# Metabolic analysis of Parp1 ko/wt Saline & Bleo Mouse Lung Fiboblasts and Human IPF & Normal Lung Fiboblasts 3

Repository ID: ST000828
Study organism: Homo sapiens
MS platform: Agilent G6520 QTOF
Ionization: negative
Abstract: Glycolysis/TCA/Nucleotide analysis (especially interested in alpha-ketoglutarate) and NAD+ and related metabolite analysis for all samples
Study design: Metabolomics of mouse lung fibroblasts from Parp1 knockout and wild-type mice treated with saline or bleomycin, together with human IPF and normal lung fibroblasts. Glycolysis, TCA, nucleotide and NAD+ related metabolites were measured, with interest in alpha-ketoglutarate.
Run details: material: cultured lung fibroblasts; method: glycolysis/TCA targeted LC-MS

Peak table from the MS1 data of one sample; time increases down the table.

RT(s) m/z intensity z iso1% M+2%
815 253.216 8.0e2 - - -
815 352.858 7.5e2 - - -
815 171.102 7.5e2 - - -
816 363.071 1.6e3 - - -
816 173.105 7.6e2 - - -
818 605.996 1.8e3 - - -
819 699.493 2.2e3 - - -
819 227.200 9.7e2 - - -
819 362.973 7.6e2 - - -
819 856.977 7.5e2 - - -
820 145.097 2.5e3 - - -
820 222.936 1.9e3 - - -
820 436.078 1.5e3 - - -
820 180.927 9.1e2 - - -
820 777.456 8.7e2 - - -
821 697.477 2.0e3 1 45 -
821 238.883 9.1e2 - - -
822 419.062 1.1e3 - - -
822 204.970 1.1e3 - - -
822 200.890 1.0e3 - - -
822 304.856 1.0e3 - - -
823 700.499 8.8e2 - - -
823 469.097 8.0e2 - - -
824 254.957 7.8e2 - - -
825 284.269 1.0e3 - - -
825 238.886 1.0e3 - - -
826 333.056 1.3e3 - - -
827 701.506 9.5e2 - - -
827 753.451 9.1e2 - - -
828 204.004 1.2e3 - - -
828 393.084 1.0e3 - - -
828 250.031 9.7e2 - - -
830 152.938 1.9e3 - - -
830 235.176 7.5e2 - - -
831 227.100 8.7e2 - - -
832 247.036 1.1e3 - - -
832 238.883 1.0e3 - - -
832 731.432 9.6e2 - - -
833 256.849 1.2e3 - - -
833 210.981 1.1e3 - - -
